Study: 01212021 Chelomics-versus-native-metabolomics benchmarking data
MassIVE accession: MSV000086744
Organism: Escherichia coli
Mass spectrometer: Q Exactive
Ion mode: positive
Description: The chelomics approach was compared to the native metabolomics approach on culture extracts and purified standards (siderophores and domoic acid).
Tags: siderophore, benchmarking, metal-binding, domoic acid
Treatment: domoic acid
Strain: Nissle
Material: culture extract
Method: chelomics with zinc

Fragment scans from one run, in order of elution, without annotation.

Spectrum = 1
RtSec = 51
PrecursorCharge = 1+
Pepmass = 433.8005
mass/charge	norm. int. %
364.7807	100
338.8013	40
274.8726	12
212.8719	8
320.7905	7
272.8740	7
256.8613	5
336.7849	5
210.8736	5
354.7961	5
194.8614	4
270.8770	4
276.8009	4
254.8629	3
150.8716	3
208.8766	3
192.8628	3
126.9369	2
256.8944	2

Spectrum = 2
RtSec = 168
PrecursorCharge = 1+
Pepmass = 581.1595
mass/charge	norm. int. %
245.0781	100
581.1602	49
464.1354	22
503.1817	18
207.0617	15
291.0832	12
563.1497	10
394.0908	8
142.0686	7
310.9809	7
213.1055	7
325.0700	6
537.1682	6
247.0940	5
215.1219	5
396.1090	5
293.0992	5
167.1181	4
289.0669	4
205.0472	4
188.0724	3
310.9459	3

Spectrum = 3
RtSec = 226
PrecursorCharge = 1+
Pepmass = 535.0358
mass/charge	norm. int. %
188.0740	100
302.9889	99
348.9765	56
535.0361	52
301.9813	30
293.9583	18
183.9512	12
347.9686	11
144.0845	7
142.0687	7
276.9312	5
311.0880	5
217.1334	4
259.9715	4
278.9884	4
129.1022	4
260.9781	3
443.0773	3
463.9941	3
86.0967	3
75.9659	3
203.2543	3

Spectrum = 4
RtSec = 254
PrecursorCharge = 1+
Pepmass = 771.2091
mass/charge	norm. int. %
266.0662	100
179.0339	41
248.0558	37
386.1086	37
332.0772	32
299.0765	29
368.0977	24
263.0561	18
290.0658	18
314.0651	12
302.0656	12
353.0966	11
350.0888	11
419.1091	10
245.0443	10
284.0768	9
281.0659	9
220.0603	7
233.0441	7
236.0557	6
157.0609	6
272.0553	6

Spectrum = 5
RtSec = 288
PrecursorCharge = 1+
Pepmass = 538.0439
mass/charge	norm. int. %
350.9771	100
304.9893	30
322.9821	26

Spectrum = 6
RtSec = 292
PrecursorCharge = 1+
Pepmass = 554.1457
mass/charge	norm. int. %
367.0785	100
261.0694	46
229.1551	28
173.0712	25
86.0966	21
554.1445	7
326.1724	5
233.0755	5
120.0811	4
213.0867	4
185.0923	3
159.0918	2
308.1626	2
196.0599	2
249.0698	2
229.1772	2

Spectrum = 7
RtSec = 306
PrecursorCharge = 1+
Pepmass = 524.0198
mass/charge	norm. int. %
350.9770	100
304.9892	35
322.9818	32
156.0478	7
291.0000	4
345.9850	3
404.0060	3
480.0289	3
86.0967	2
524.0205	2
317.9494	2

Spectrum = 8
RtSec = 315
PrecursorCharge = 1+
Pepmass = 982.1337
mass/charge	norm. int. %
518.0268	100
325.9514	83
412.9839	37
382.9731	27
368.9945	23
430.9940	15
400.9834	15
500.0167	11
384.9879	10
265.9753	8
626.0521	7
326.1250	6
296.1585	6
132.1141	6

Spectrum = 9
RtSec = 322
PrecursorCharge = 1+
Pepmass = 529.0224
mass/charge	norm. int. %
355.9714	100
293.9886	75
266.0114	16
86.0966	11
311.9994	6
327.9764	6
248.0007	5
309.9835	5
529.0229	4
276.0070	4
159.0918	4
183.1495	4
211.1441	2
302.1580	2

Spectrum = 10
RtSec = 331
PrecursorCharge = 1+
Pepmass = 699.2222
mass/charge	norm. int. %
494.1451	100
699.2225	60
323.0554	31
291.0833	21
424.1031	14
204.0690	12
476.1347	8
241.1005	7
379.0817	7
172.0969	7
681.2114	7
259.1112	6
200.0615	6
173.0745	6
205.0464	5
245.0776	5
257.0956	5
378.1519	4
289.0674	4
126.0914	4
202.0769	4
378.0978	4

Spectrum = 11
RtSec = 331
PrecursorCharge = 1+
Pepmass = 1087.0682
mass/charge	norm. int. %
355.9714	100
357.9694	76
293.9886	51
295.9863	31
356.9756	13
545.0372	12
543.0378	10
266.0114	7
327.9780	5
329.9745	4
310.9899	4
358.9770	3
312.0004	3
294.9918	3
374.9122	2
733.1210	2
268.0096	2
549.1900	2
309.9825	2
313.9996	2

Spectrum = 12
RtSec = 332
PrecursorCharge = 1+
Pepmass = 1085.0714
mass/charge	norm. int. %
355.9715	100
293.9887	42
543.0372	12
327.9749	4
357.9703	3
356.9781	3
141.8567	3
605.9703	3
789.9028	3
311.9987	3
561.9478	3
266.0127	3

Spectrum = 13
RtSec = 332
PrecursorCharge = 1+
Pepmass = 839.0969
mass/charge	norm. int. %
355.9713	100
293.9885	43
543.0391	11
356.9791	8
311.9977	4
266.0123	4
311.0634	3
86.0966	3
309.9848	3
311.0336	3
753.2047	2

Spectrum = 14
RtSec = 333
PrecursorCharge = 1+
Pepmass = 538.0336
mass/charge	norm. int. %
297.9403	100
466.9967	78
305.9869	74
322.9718	73
142.0686	70
350.9669	61
352.9826	58
538.0333	53
351.9747	49
279.9296	40
494.0438	37
304.9791	37
289.9923	37
290.9998	36
423.0244	33
360.0007	31
296.9569	30
494.9915	29
188.0740	28
321.9741	25
187.0662	22
308.0027	21

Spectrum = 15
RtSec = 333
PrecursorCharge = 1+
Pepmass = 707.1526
mass/charge	norm. int. %
365.0993	100
707.1521	61
190.0322	39
390.1312	35
364.1158	30
602.1085	25
212.0742	15
295.0562	8
227.0857	8
86.0968	6
200.0744	6
434.1229	6
226.0178	6
246.0623	5
120.0809	5
406.1264	4
254.0119	4
168.9957	4
224.0218	3
272.0240	3
169.1344	3
210.0225	3

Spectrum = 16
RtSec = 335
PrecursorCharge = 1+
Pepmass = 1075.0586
mass/charge	norm. int. %
538.0338	100
297.9412	34
350.9680	32
142.0685	31
466.9983	28
494.0463	21
322.9720	20
296.9571	19
305.9861	18
352.9819	17
290.9989	17
351.9742	15
188.0737	14
494.9913	13
423.0253	13
359.9997	13
321.9746	10
289.9931	10
279.9306	9
308.0034	9
304.9793	9
281.9858	8

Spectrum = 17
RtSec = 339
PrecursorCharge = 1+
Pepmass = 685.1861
mass/charge	norm. int. %
498.1192	100
293.0416	35
201.1024	28
261.0695	24
173.0712	21
200.0946	19
295.0574	15
262.0773	14
685.1866	10
428.0767	8
174.0789	6
204.0692	5
480.1072	4
199.0866	3
233.0746	3
327.0294	2
276.0724	2

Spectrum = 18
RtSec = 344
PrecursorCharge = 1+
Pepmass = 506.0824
mass/charge	norm. int. %
319.0154	100
506.0821	74
337.0260	29
265.9889	25
283.9994	17
291.0386	11
435.0450	8
303.0382	5
460.0940	4

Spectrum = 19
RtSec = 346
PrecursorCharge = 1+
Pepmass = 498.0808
mass/charge	norm. int. %
281.0418	100
200.0378	77
498.0821	61
190.0320	43
154.0321	32
311.0548	17
218.0484	17
116.0168	13
162.0043	11
128.0527	11
86.0966	10
480.0724	9
98.9900	8
236.0213	8
172.0419	6
264.0148	5
120.0809	5
187.0867	5
310.0356	5
173.0710	4
379.0207	4
222.0046	4

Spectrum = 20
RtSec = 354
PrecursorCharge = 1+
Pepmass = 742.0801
mass/charge	norm. int. %
365.0072	100
224.0555	95
501.0221	89
295.9856	68
137.0235	50
413.9903	48
326.9561	44
337.0121	32
367.9862	32
325.9507	30
249.9796	27
383.0180	27
519.0305	27
265.9756	22
277.9744	19
178.0499	15
606.0625	15
225.0586	14
369.9985	13
353.0080	11
368.9930	9
383.9761	9

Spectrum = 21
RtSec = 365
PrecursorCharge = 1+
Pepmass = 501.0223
mass/charge	norm. int. %
326.9576	100
277.9751	88
365.0070	86
233.9854	61
334.9968	48
395.9797	45
265.9749	44
224.0559	39
137.0234	37
344.9687	29
208.9540	28
295.9854	26
325.9519	21
249.9808	16
501.0214	16
413.9893	15
86.0966	15
288.9914	14
206.0448	12
370.0002	12
367.9856	12
219.9696	10

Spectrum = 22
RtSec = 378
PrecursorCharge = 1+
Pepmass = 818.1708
mass/charge	norm. int. %
323.0554	100
613.0921	69
818.1716	53
494.1454	41
222.0224	25
173.0748	19
241.1009	15
291.0833	15
259.1110	14
207.0607	13
204.0697	13
257.0970	11
200.0614	10
528.1343	10
357.0432	9
424.1025	9
202.0770	9
205.0477	7
224.0560	7
750.9459	6
245.0786	6
325.0709	6

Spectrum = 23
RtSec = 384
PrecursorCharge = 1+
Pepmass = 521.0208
mass/charge	norm. int. %
174.0586	100
302.9889	88
301.9814	83
521.0190	61
348.9763	41
347.9693	30
293.9574	11
128.0533	10
319.9917	9
183.9514	9
259.9710	7
294.9411	7
276.9323	6
475.0160	6
130.0687	5
238.0707	5
260.9783	5
136.0767	4
282.2792	4

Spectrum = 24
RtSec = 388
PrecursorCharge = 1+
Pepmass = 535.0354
mass/charge	norm. int. %
302.9889	100
188.0741	90
535.0355	51
348.9767	46
301.9810	31
293.9582	17
347.9687	14
144.0843	9
142.0686	8
183.9516	7
260.9776	5
259.9705	5
294.9419	3
276.9315	3
278.9880	3
313.9809	3
201.9624	3
319.9940	3
277.9814	2

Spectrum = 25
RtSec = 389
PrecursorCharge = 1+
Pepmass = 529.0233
mass/charge	norm. int. %
355.9714	100
293.9886	73
266.0117	16
311.9996	7
327.9777	7
276.0056	5
248.0001	4
309.9831	4
529.0235	2

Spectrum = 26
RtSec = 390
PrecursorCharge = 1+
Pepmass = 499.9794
mass/charge	norm. int. %
412.0002	100
146.0602	54
179.0402	44
178.0323	42
351.9969	30
499.9805	10
274.9938	9
455.9905	8
368.9584	8
379.0206	7
350.9894	7
293.0020	5
249.9622	5
378.0136	5
120.0445	4
224.0378	4
232.9597	4
319.0158	3
291.9951	3
295.9670	2

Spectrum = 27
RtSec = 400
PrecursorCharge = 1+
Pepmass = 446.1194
mass/charge	norm. int. %
144.0445	100
259.0538	66
446.1208	20
188.0741	14
116.0165	6

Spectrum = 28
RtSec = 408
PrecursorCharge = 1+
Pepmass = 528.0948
mass/charge	norm. int. %
204.0691	100
323.0157	26
222.0223	26
325.0313	23
307.0210	8
135.0108	8
158.0636	8
273.0331	7
458.0493	7
117.0006	4
245.0384	4
88.0217	4
291.0432	3
279.0257	3
203.0278	3
277.0279	3
209.0484	3
221.0382	2
311.0648	2
261.0145	2
192.0142	2

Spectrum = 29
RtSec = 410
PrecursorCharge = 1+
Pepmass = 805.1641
mass/charge	norm. int. %
271.0903	100
224.0556	77
192.0482	77
323.0848	73
341.0962	63
297.1059	46
295.0902	30
190.0328	29
269.0740	25
341.0587	24
297.0694	22
359.0697	22
340.1135	14
228.0479	12
191.0393	12
137.0229	11
384.1019	10
315.0807	10
323.0493	10
285.1072	9
178.0490	9
178.0318	8

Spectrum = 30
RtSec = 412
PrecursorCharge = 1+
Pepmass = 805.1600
mass/charge	norm. int. %
271.0903	100
192.0478	90
224.0557	90
323.0848	85
341.0961	59
297.1059	50
190.0325	33
297.0695	32
359.0698	23
341.0590	22
295.0901	22
269.0749	21
178.0500	20
315.0805	16
228.0472	13
494.1371	13
340.1122	12
384.1017	12
191.0397	12
323.0492	10
538.1271	9
178.0321	9

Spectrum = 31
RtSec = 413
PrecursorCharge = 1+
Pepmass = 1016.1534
mass/charge	norm. int. %
295.0573	100
535.0355	36
188.0742	26
190.0322	16
482.1240	15
302.9889	14
348.9772	11
301.9805	8
293.9586	5
347.9697	4
142.0324	4
142.0686	2
144.0844	2

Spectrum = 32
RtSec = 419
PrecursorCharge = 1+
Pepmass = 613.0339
mass/charge	norm. int. %
307.0208	100
219.9887	27
261.0154	16
203.0274	8
229.0433	2

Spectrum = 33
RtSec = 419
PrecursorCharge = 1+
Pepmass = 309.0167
mass/charge	norm. int. %
309.0173	100
221.9841	64
263.0110	41
203.0274	15
205.0223	13
219.9887	3
220.9919	3
229.0431	3
143.9739	3
265.0266	3
231.0379	3
86.9900	3
261.0151	2
88.9858	2
105.0006	2
204.0308	2

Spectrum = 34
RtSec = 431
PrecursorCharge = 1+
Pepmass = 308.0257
mass/charge	norm. int. %
308.0229	100
220.9919	53
262.0193	38
187.9836	34
188.9866	30
204.0306	19
219.9888	16
203.0270	6
190.0323	6
230.0464	5
220.9061	4
180.0474	4
86.9903	3
178.0325	3
261.0158	3
264.0333	3
202.8955	2
141.9777	2
222.9886	2
143.0274	2
105.0008	2
244.0259	2

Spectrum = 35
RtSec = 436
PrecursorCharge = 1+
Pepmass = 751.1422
mass/charge	norm. int. %
303.0835	100
423.1045	66
188.0741	54
387.0815	17
116.0166	12
224.0016	7
121.0291	4
142.0689	3
285.0751	2
86.0065	2

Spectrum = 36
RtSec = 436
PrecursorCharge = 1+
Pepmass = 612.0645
mass/charge	norm. int. %
532.1067	100
190.0323	51
365.0992	37
212.0745	13
207.0588	12
161.0713	7
326.0550	5
186.0585	4
200.0742	4
295.0567	4
159.0477	3
113.0421	3
383.1091	3
180.0479	3
168.0145	3
176.0740	2
122.0093	2

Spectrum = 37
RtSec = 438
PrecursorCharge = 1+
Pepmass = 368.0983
mass/charge	norm. int. %
368.0988	100
213.0774	15
215.0728	12
212.0742	10
214.0685	9
201.0773	7
200.0741	6
203.0725	6
202.0686	6
249.0607	5
248.0573	3
191.0357	2
193.0311	2
190.0322	2
192.0272	1
183.0672	1
182.0638	1
185.0630	1
184.0585	1

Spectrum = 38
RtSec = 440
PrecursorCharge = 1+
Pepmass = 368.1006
mass/charge	norm. int. %
368.0989	100
213.0772	13
215.0730	11
212.0743	9
214.0690	8
201.0775	6
190.0323	6
200.0742	6
202.0692	6
249.0616	5
203.0723	4
172.0602	3
191.0377	2
248.0582	2
193.0314	2
254.0122	2
106.0500	2
142.0689	1
192.0271	1
188.0733	1
152.0685	1
344.9783	1

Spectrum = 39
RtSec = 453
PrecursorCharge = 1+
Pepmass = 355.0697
mass/charge	norm. int. %
355.0704	100
285.0098	94
91.0576	73
308.9003	60
115.9643	44
331.9178	22
268.9794	20
218.8692	13
258.8647	12
290.8908	10
114.0738	7
275.2041	6
133.9747	6
267.0022	6
95.0861	6
131.0883	6
326.9111	6
319.2298	6
95.0160	6
291.2311	5
75.0263	5
332.3100	5

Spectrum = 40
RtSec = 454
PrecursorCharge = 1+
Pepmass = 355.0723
mass/charge	norm. int. %
285.0099	100
355.0701	98
91.0575	66
308.9008	30
268.9781	19
218.8676	9
331.9159	9
303.0206	8
290.8895	8
258.8634	6
274.2244	6
266.9980	4
114.0732	4
93.0366	3
313.9027	3
75.0262	3
130.1673	3
295.8324	3
110.8647	2

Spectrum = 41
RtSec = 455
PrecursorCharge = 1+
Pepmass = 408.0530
mass/charge	norm. int. %
178.0323	100
141.0482	76
364.0612	38
190.0324	29
207.0590	18
306.9627	17
224.0200	16
318.0732	15
231.0258	12
158.0095	10
100.0217	8
180.0480	8
211.0355	7
265.0464	6
185.0205	6
174.0282	6
284.0850	5
173.0709	4
153.0484	3
127.9624	3
95.0604	3
126.0376	3

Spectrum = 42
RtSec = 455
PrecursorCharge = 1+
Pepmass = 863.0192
mass/charge	norm. int. %
432.0147	100
305.0051	42
328.0210	19
344.9825	15
329.0043	8
398.0268	6
388.0259	4
303.0260	3
354.0342	3
219.9887	3
261.0138	2

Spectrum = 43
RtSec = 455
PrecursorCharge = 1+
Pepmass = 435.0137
mass/charge	norm. int. %
435.0137	100
308.0046	55
347.9814	30
306.0066	28
307.0009	26
331.0218	22
329.0257	11
305.0053	10
332.0036	10
330.0122	9
401.0265	8
346.9786	8
399.0299	5
391.0243	5
389.0070	5
357.0393	3
220.9921	3
260.0020	2
264.0134	2
260.9960	2
261.9969	2
304.0282	2

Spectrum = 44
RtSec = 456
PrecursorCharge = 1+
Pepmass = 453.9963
mass/charge	norm. int. %
453.9964	100
366.9645	62
410.0067	37
313.2737	27
351.0241	13
376.0203	11
325.0067	10
413.2650	5
367.0084	4
342.9657	4
329.0441	4
350.9873	4
285.0155	4
366.9182	4
425.9980	3
154.0157	2
92.0747	2
156.2022	2

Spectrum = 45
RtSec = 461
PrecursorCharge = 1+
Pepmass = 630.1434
mass/charge	norm. int. %
630.1447	100
347.1067	43
187.0665	11
121.0285	11
426.0751	11
204.0695	11
203.0941	10
142.0688	8
560.1040	8
206.0274	8
425.0666	7
349.1051	6
181.0923	6
210.0587	6
303.1177	6
200.0743	6
117.0913	5
361.1229	5
317.1327	5
225.0824	5
154.0686	5
228.0693	4

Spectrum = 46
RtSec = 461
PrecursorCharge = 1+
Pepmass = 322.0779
mass/charge	norm. int. %
299.0621	100
281.0512	18
283.0313	12
212.0701	4
248.0913	4
230.0815	4
89.0598	3
308.0076	2
229.0783	2
263.2359	2
95.0855	2
97.1012	2

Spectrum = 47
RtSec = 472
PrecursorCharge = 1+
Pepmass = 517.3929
mass/charge	norm. int. %
229.0019	100
517.3938	81
214.9864	52
257.0334	24
255.0545	20
213.0073	20
230.9816	13
239.0597	13
197.0121	13
241.0381	10
232.9972	9
311.1925	9
311.1593	8
225.0431	8
198.9913	7
196.9749	7
210.9905	6
247.0128	6
474.7378	4
89.0705	4
89.0650	4

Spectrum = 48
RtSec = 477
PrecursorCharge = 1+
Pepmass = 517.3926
mass/charge	norm. int. %
229.0017	100
517.3926	78
214.9857	47
213.0067	29
257.0330	19
255.0533	14
197.0114	14
239.0589	13
230.9809	11
225.0431	10
198.9912	9
247.0120	9
241.0389	9
311.1790	7
283.0856	7
311.2102	6
210.9911	6
232.9975	5
311.1443	5
288.7845	4
335.6801	4
118.0702	4

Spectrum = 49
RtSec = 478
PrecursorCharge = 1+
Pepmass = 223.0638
mass/charge	norm. int. %
223.0642	100
209.0122	18
207.0336	10
149.0236	7

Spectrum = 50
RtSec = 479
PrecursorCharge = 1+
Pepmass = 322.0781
mass/charge	norm. int. %
299.0620	100
281.0514	21
283.0302	16
311.1805	4
311.2103	3
311.1458	3
301.0155	2
111.1160	2
230.8718	2

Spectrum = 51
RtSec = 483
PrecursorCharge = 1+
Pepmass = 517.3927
mass/charge	norm. int. %
229.0019	100
517.3931	80
214.9859	47
257.0334	23
213.0066	22
255.0541	15
230.9817	11
241.0384	10
247.0125	10
197.0121	9
239.0594	9
225.0436	9
198.9911	8
232.9969	7
311.1939	5
210.9906	4
252.0177	4
311.1629	3
196.9753	3
267.0910	2
383.2751	2

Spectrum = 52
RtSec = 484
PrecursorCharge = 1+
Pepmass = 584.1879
mass/charge	norm. int. %
223.0640	100
299.0620	99
355.0699	83
225.0434	43
281.0516	24
285.0095	13
91.0576	11
311.1859	11
297.0836	10
373.0830	8
167.0552	8
311.1504	8
80.9283	6
371.1043	6
395.2654	6
156.9238	6
153.1529	5
314.0095	5
272.9233	5
571.4821	5
158.0724	5

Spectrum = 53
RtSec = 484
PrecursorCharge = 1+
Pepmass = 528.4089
mass/charge	norm. int. %
209.0483	100
251.0953	38
505.3928	22
461.3308	4
487.3818	4
253.1105	2

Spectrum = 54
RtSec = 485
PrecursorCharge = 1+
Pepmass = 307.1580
mass/charge	norm. int. %
229.0020	100
307.1581	52
219.9889	48
214.9860	44
261.0158	33
255.0541	26
257.0327	25
213.0066	23
203.0274	16
239.0586	15
197.0115	14
247.0115	13
241.0380	12
230.9814	11
225.0432	10
198.9909	10
232.9967	10
267.0903	7
283.0862	7
239.0226	7
210.9905	7
248.9920	5

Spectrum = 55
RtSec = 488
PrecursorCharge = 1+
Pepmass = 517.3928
mass/charge	norm. int. %
229.0017	100
517.3927	74
214.9861	44
213.0066	22
257.0328	22
239.0591	14
255.0533	12
197.0115	12
230.9809	12
247.0127	8
241.0375	8
225.0429	8
198.9906	7
210.9911	6
232.9970	5
311.2057	3
248.9905	3
267.0900	3
283.0844	2

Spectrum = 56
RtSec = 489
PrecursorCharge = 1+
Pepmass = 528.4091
mass/charge	norm. int. %
209.0483	100
251.0952	39
505.3926	32
461.3310	5
487.3813	5
253.1113	2

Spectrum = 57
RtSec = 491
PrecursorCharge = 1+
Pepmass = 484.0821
mass/charge	norm. int. %
190.0323	100
484.0826	63
279.0623	37
367.0576	15
379.0583	11
233.0738	8
222.0044	7
394.0671	7
224.0208	6
96.0808	6
306.0512	5
280.0462	4
261.0686	4
191.0402	4
248.0069	3
126.0375	3
160.0255	3
178.0325	3
231.0591	3
297.0554	3
307.0577	3
245.0749	3

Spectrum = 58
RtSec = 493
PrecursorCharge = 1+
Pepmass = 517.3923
mass/charge	norm. int. %
229.0018	100
517.3928	82
214.9861	48
213.0068	23
257.0331	21
230.9814	15
255.0538	12
197.0120	12
239.0590	11
198.9911	10
247.0134	9
241.0391	9
232.9971	8
225.0437	6
210.9909	5
248.9914	4
283.0866	3
267.0897	3
252.0178	3

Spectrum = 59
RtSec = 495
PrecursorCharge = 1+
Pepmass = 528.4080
mass/charge	norm. int. %
209.0482	100
251.0951	33
505.3927	20
461.3293	4
487.3806	3

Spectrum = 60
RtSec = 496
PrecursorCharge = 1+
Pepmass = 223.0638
mass/charge	norm. int. %
223.0641	100
209.0124	18
217.8150	13
82.0544	11
